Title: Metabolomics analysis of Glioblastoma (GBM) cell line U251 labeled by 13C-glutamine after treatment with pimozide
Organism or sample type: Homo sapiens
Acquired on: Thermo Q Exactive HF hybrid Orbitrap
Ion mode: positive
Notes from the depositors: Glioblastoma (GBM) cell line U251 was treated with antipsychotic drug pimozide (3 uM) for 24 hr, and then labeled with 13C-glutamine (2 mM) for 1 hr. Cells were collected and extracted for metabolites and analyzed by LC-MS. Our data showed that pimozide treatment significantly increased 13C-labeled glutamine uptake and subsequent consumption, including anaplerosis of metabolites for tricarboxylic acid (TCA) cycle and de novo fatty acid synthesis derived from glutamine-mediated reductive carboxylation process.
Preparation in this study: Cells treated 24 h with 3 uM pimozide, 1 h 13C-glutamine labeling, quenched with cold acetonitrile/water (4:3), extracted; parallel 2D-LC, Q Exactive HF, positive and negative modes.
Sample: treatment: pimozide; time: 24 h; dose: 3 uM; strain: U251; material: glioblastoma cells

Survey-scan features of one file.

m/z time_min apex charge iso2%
123.079 1.52 9.4e6 1 -
85.039 1.52 5.1e6 1 -
81.045 1.52 4.3e6 1 -
82.052 1.52 3.5e6 1 -
84.055 1.52 2.5e6 1 -
113.963 1.53 1.4e7 - -
136.061 1.53 1.2e7 1 3
98.013 1.53 1.8e6 - -
98.512 1.53 2.3e7 - -
61.028 1.53 9.0e6 1 -
194.103 1.53 8.6e6 1 -
194.048 1.53 6.8e6 - -
229.974 1.53 4.1e6 1 -
233.988 1.53 3.9e6 - -
172.956 1.53 3.1e6 - -
203.223 1.53 2.7e6 - -
157.010 1.53 2.7e6 1 11
161.024 1.53 2.4e6 - -
87.004 1.53 2.1e6 - -
116.070 1.53 3.2e7 1 -
121.087 1.53 1.3e7 - -
178.992 1.53 9.0e6 1 12
183.006 1.53 8.1e6 - -
98.984 1.53 5.6e6 - -
60.044 1.53 5.0e6 1 -
100.075 1.53 4.5e6 1 -
189.087 1.53 3.9e6 1 4
162.076 1.53 2.8e6 - -
273.167 1.53 2.7e6 1 -
192.032 1.53 2.6e6 1 -
182.002 1.53 2.2e6 - -
70.065 1.53 1.8e6 - -
118.086 1.54 4.8e7 1 1
153.077 1.54 1.0e7 - -
101.059 1.54 7.2e6 1 -
135.066 1.54 6.7e6 - -
212.043 1.54 2.6e6 - -
132.076 1.54 9.3e7 1 -
198.087 1.54 8.0e6 1 1
104.107 1.54 6.1e6 - -
133.059 1.54 5.5e6 1 -
120.065 1.54 2.6e6 - -
129.066 1.54 2.5e6 - -
174.033 1.54 2.7e6 1 5
84.081 1.54 4.0e6 1 -
152.093 1.55 8.9e6 - -
193.119 1.55 1.7e6 - -
164.037 1.55 6.4e6 1 5
146.027 1.55 5.4e6 1 5
100.021 1.55 1.7e6 - -
324.058 1.55 2.6e7 1 2
346.040 1.56 8.9e6 1 2
368.022 1.56 2.2e6 1 -
206.102 1.56 2.1e6 1 -
265.111 1.56 1.8e7 - -
216.097 1.56 7.1e6 1 -
112.050 1.56 2.9e6 1 -
90.976 1.56 2.1e6 - -
306.048 1.56 6.0e6 1 -
328.030 1.56 2.6e6 1 -
128.070 1.56 1.9e6 1 -
179.128 1.56 1.5e6 2 -
156.102 1.56 2.9e6 1 -
258.110 1.57 3.5e6 - -
266.115 1.57 2.5e6 - -
428.036 1.57 2.0e7 1 3
450.018 1.57 8.6e6 1 3
335.063 1.57 6.9e6 1 3
131.118 1.57 4.4e7 1 8
114.091 1.57 1.1e7 1 8
126.066 1.57 7.4e6 1 -
171.076 1.57 3.9e6 1 -
472.000 1.58 3.1e6 1 -
146.092 1.58 1.6e6 1 -
60.044 1.58 4.3e6 - -
157.083 1.58 1.7e6 - -
184.073 1.59 1.6e6 1 -
173.092 1.59 3.7e6 1 -
306.129 1.59 2.2e6 1 -
219.097 1.61 7.4e6 1 2
80.948 1.61 3.3e6 - -
134.117 1.61 2.6e6 1 -
187.107 1.62 2.1e6 - -
160.097 1.62 1.6e6 1 -
192.024 1.63 5.1e6 1 -
100.075 1.63 2.8e6 1 -
170.117 1.63 1.6e6 1 -
148.060 1.63 5.6e6 1 -
309.137 1.63 3.3e8 1 4
188.074 1.63 5.4e7 1 4
155.072 1.63 2.9e7 2 -
170.063 1.63 1.1e7 1 4
122.071 1.63 5.2e6 1 -
80.948 1.63 2.5e6 - -
508.002 1.63 1.6e6 - -
185.128 1.64 1.6e7 2 -
523.998 1.64 2.3e6 1 -
146.117 1.64 2.2e7 1 11
369.248 1.64 8.5e6 1 3
192.032 1.64 1.4e7 1 4
228.098 1.64 1.0e7 1 -
214.064 1.64 7.5e6 1 4
287.244 1.64 5.5e6 1 -
235.996 1.64 2.4e6 - -
243.157 1.64 2.3e6 - -
255.097 1.64 7.6e6 1 -
162.050 1.64 5.2e6 - -
214.014 1.64 1.6e6 - -
229.118 1.65 1.2e7 1 -
285.155 1.65 3.6e6 1 -
194.048 1.65 1.0e7 1 5
219.133 1.65 4.7e6 1 -
287.136 1.65 3.1e6 - -
163.053 1.65 2.5e6 - -
135.003 1.65 1.8e6 - -
118.086 1.65 9.0e8 1 -
72.081 1.65 2.2e8 1 -
160.133 1.65 2.3e7 1 -
266.074 1.65 6.1e6 1 -
277.102 1.65 5.9e6 1 -
245.113 1.65 5.0e6 - -
176.037 1.65 3.6e6 - -
119.083 1.65 2.9e6 - -
198.037 1.65 2.5e6 - -
282.119 1.65 2.5e6 - -
372.544 1.65 1.9e6 2 -
112.050 1.65 3.8e7 1 -
244.092 1.65 3.6e7 1 -
146.092 1.65 2.6e7 1 3
167.092 1.65 2.4e7 1 -
130.086 1.65 1.9e7 1 -
136.062 1.65 1.7e7 1 -
487.178 1.65 1.2e7 1 -
79.021 1.65 1.1e7 - -
158.117 1.65 7.3e6 1 -
141.065 1.65 6.0e6 1 -
178.086 1.65 4.9e6 1 -
162.113 1.65 4.5e6 - -
189.087 1.65 3.6e6 - -
348.069 1.65 3.2e6 - -
156.102 1.65 2.9e6 - -
224.128 1.65 2.8e6 - -
444.031 1.65 2.4e6 - -
744.080 1.65 2.4e6 1 -
371.112 1.65 2.4e6 - -
161.038 1.65 2.1e6 - -
615.151 1.65 2.1e6 - -
176.055 1.65 1.9e6 - -
211.069 1.65 1.8e6 - -
189.123 1.65 1.8e6 - -
204.123 1.65 2.0e8 1 5
157.097 1.65 1.1e7 1 -
686.094 1.65 3.8e6 1 -
203.139 1.65 2.7e6 - -
361.183 1.65 2.5e6 - -
186.112 1.65 2.3e6 - -
329.145 1.65 1.8e6 - -
471.183 1.65 1.7e6 - -
146.027 1.66 9.4e7 1 4
664.114 1.66 2.7e7 1 7
100.021 1.66 5.5e6 - -
168.065 1.66 3.8e6 - -
251.069 1.66 1.6e6 - -
150.058 1.66 1.9e8 1 5
133.032 1.66 4.4e7 1 5
332.561 1.66 2.4e7 2 -
104.053 1.66 8.1e6 - -
256.086 1.66 4.4e6 - -
102.055 1.66 2.0e6 - -
242.641 1.66 2.3e6 2 -
311.101 1.67 1.2e7 - -
308.090 1.67 4.0e8 1 4
313.107 1.67 2.8e8 1 4
148.042 1.67 2.5e7 1 -
620.189 1.67 1.4e7 1 14
615.172 1.67 9.7e6 1 13
312.104 1.67 9.6e6 - -
625.206 1.67 4.9e6 1 15
179.048 1.67 3.0e6 - -
642.171 1.67 5.4e6 1 14
351.062 1.67 3.7e6 - -
637.154 1.67 3.6e6 1 15
77.646 1.67 2.4e6 - -
215.125 1.67 1.8e6 1 -
346.046 1.67 5.0e6 - -
335.089 1.68 3.3e7 1 5
647.188 1.68 2.0e6 1 -
330.072 1.68 4.7e7 1 4
184.073 1.68 2.4e6 1 -
121.087 1.69 3.2e6 - -
258.109 1.69 5.4e6 1 -
357.071 1.69 3.9e6 1 3
352.054 1.69 5.8e6 1 -
194.117 1.69 1.7e6 - -
102.091 1.70 2.4e6 - -
374.036 1.70 1.6e6 1 -
241.079 1.70 4.8e6 1 -
219.097 1.70 3.1e6 1 -
132.076 1.71 2.3e7 1 -
114.091 1.73 3.4e8 1 -
227.175 1.73 9.2e6 1 -
136.073 1.73 4.4e6 - -
80.948 1.75 2.8e6 - -
90.976 1.75 1.6e6 - -
123.055 1.77 8.6e6 1 -
236.998 1.81 1.7e6 1 14
100.075 1.93 1.7e6 - -
195.122 2.08 2.5e6 1 1
309.137 2.09 2.5e6 - -
79.021 2.14 3.9e6 - -
146.092 2.15 2.4e6 - -
149.023 2.20 5.4e6 1 -
173.078 2.20 3.2e6 1 -
223.096 2.20 2.4e6 1 -
151.096 2.20 2.3e6 1 -
272.222 2.21 1.9e6 1 -
181.026 2.21 1.7e6 1 -
130.159 2.22 2.5e6 1 -
123.055 2.23 2.9e7 1 -
150.058 2.23 1.3e7 1 -
133.032 2.23 2.9e6 - -
226.180 2.26 3.9e7 - -
266.172 2.26 3.0e7 1 -
393.241 2.26 1.6e6 1 -
198.185 2.26 1.5e6 1 -
244.190 2.26 5.6e7 1 -
282.146 2.27 6.0e6 - -
227.183 2.27 5.4e6 - -
509.355 2.27 2.8e6 - -
61.028 2.29 2.4e6 1 -
112.050 2.32 1.7e6 - -
148.042 2.33 1.9e6 - -
244.092 2.33 1.8e6 1 -
146.027 2.35 5.6e6 - -
204.123 2.37 1.7e7 1 5
129.052 2.40 2.8e6 1 -
212.164 2.40 7.5e6 1 1
230.174 2.40 7.9e6 1 2
252.156 2.40 7.2e6 1 2
268.130 2.40 1.5e6 1 7
246.169 2.41 4.5e6 1 2
198.148 2.42 9.6e6 1 1
238.141 2.42 8.4e6 1 1
216.159 2.42 6.9e6 1 1
254.115 2.43 1.7e6 - -
257.099 2.46 2.3e6 - -
122.096 2.46 1.9e6 1 -
232.154 2.48 4.9e6 1 -
234.160 2.48 1.6e6 - -
308.090 2.50 3.5e7 1 4
313.107 2.50 2.4e7 1 4
330.072 2.50 6.3e6 - -
335.089 2.50 4.5e6 - -
170.081 2.71 1.3e7 1 -
156.076 2.73 4.5e6 - -
202.180 3.39 3.0e6 - -
132.102 3.51 1.3e8 1 -
86.096 3.51 2.6e7 1 -
158.154 3.57 2.6e6 1 -
182.081 3.60 5.4e7 1 -
165.054 3.60 8.4e6 - -
136.075 3.60 7.9e6 - -
123.044 3.60 2.8e6 1 -
119.049 3.60 1.5e6 - -
344.058 3.65 2.9e6 1 -
322.076 3.65 1.3e7 1 3
156.076 3.71 8.6e6 1 -
152.070 3.73 2.1e6 - -
170.081 3.75 2.8e7 1 -
132.102 3.85 1.7e8 1 -
86.096 3.85 2.6e7 1 -
165.054 4.18 6.7e6 - -
182.081 4.19 4.3e7 1 -
136.075 4.20 6.3e6 - -
123.044 4.20 2.3e6 1 -
349.117 4.21 2.0e6 1 5
130.159 4.23 3.6e6 1 -
246.152 4.25 3.5e6 1 -
176.037 4.28 3.4e6 1 -
246.170 4.29 2.2e7 1 2
244.154 4.30 2.1e6 1 -
232.154 4.30 9.2e7 1 -
234.160 4.30 3.1e7 1 13
122.096 4.31 1.7e7 1 -
274.274 4.31 2.2e6 1 -
218.138 4.33 5.9e7 1 1
102.127 4.34 5.7e6 1 -
202.180 4.40 5.8e6 1 -
246.152 4.40 2.1e6 1 -
309.591 4.42 2.6e6 2 -
307.082 4.42 1.9e6 - -
282.119 4.44 1.7e6 1 -
160.133 4.47 1.8e6 - -
105.104 4.48 1.5e6 - -
344.057 4.49 1.6e6 - -
104.107 4.49 3.7e8 1 -
322.076 4.50 9.4e6 1 -
204.123 4.50 2.4e6 1 7
146.027 4.50 2.1e7 - -
61.028 4.55 6.0e6 - -
86.096 4.60 1.6e6 - -
760.579 4.61 2.5e6 1 14
758.564 4.61 1.8e6 1 -
732.550 4.62 2.2e6 1 27
575.284 4.73 2.2e6 1 10
290.269 4.75 1.6e6 1 -
190.089 4.75 1.7e6 1 6
298.096 4.77 1.3e7 1 4
220.117 4.81 6.3e8 1 1
242.099 4.81 1.4e8 1 1
461.210 4.81 4.2e7 1 4
258.073 4.81 1.1e7 1 6
202.107 4.81 9.7e6 1 -
184.096 4.81 3.9e6 1 -
60.044 4.82 3.2e6 - -
524.370 4.84 3.1e6 1 6
522.355 4.85 4.0e6 1 -
496.339 4.87 6.3e6 1 5
263.084 4.94 1.7e6 1 4
252.109 4.95 4.7e6 1 -
218.138 5.04 2.2e6 - -
135.066 5.05 1.6e6 - -
355.062 5.13 2.3e6 1 4
349.117 5.15 2.1e6 1 5
258.108 5.19 3.4e6 1 -
136.062 5.26 3.4e6 - -
268.103 5.28 9.2e7 1 1
204.123 5.31 2.0e7 1 -
207.112 5.39 3.8e6 1 -
263.096 5.41 1.6e6 1 -
173.128 5.47 3.8e6 - -
136.061 5.55 3.1e7 1 -
148.042 5.57 7.3e6 - -
137.045 5.72 6.1e6 - -
291.069 5.72 4.9e6 1 2
269.087 5.72 2.7e6 - -
307.043 5.72 2.3e6 1 7
212.053 5.73 2.8e6 1 -
158.117 5.77 1.5e6 1 -
158.154 5.78 1.0e7 1 -
159.112 5.78 2.4e6 - -
166.086 5.81 3.5e8 1 1
120.080 5.81 1.4e8 1 -
103.054 5.81 1.2e7 1 -
107.049 5.81 1.9e6 1 -
149.059 5.81 1.8e6 1 -
131.049 5.81 3.0e6 - -
188.068 5.81 2.1e6 1 -
202.180 5.83 3.8e7 1 1
146.117 5.84 1.1e7 - -
351.184 5.89 2.7e6 1 5
185.165 5.90 5.9e6 1 -
132.102 5.92 3.2e8 1 -
86.096 5.92 4.4e7 1 -
228.099 5.95 2.2e6 1 -
168.065 5.99 2.0e6 - -
205.097 6.00 4.6e7 1 1
188.070 6.00 2.5e7 1 1
243.052 6.00 2.0e6 1 8
118.086 6.01 1.7e8 1 -
176.139 6.02 3.4e6 1 -
132.102 6.05 2.6e8 1 -
86.096 6.05 5.0e7 1 -
69.070 6.05 1.6e6 - -
138.074 6.08 1.8e6 - -
137.071 6.09 2.5e7 - -
104.107 6.10 3.0e7 1 -
167.092 6.12 1.0e7 1 -
244.079 6.12 3.1e6 1 4
204.086 6.12 1.9e6 1 4
134.027 6.14 7.8e6 1 5
223.107 6.15 2.6e6 1 -
322.054 6.17 4.1e6 1 -
306.080 6.17 3.5e6 - -
150.058 6.17 9.8e7 1 6
133.031 6.17 2.3e7 1 4
284.098 6.17 1.1e7 - -
104.053 6.17 4.5e6 1 5
148.042 6.24 1.8e6 - -
221.092 6.27 5.6e6 1 -
160.598 6.27 1.3e8 2 -
203.081 6.27 2.4e6 - -
320.188 6.28 2.6e8 1 31
161.596 6.28 4.2e7 2 -
307.082 6.29 1.7e6 1 -
309.591 6.30 2.5e6 2 -
170.092 6.31 3.8e6 1 -
130.086 6.34 4.5e6 1 -
162.112 6.34 1.7e8 1 1
170.081 6.34 8.7e7 1 1
152.070 6.34 5.9e6 1 -
167.048 6.35 1.9e6 - -
118.086 6.37 1.5e8 1 -
72.081 6.37 3.4e7 1 -
157.097 6.39 3.3e6 - -
282.119 6.41 1.0e7 1 -
120.084 6.42 6.0e6 - -
70.065 6.43 1.9e7 - -
116.070 6.43 4.6e8 1 -
121.087 6.43 1.9e8 - -
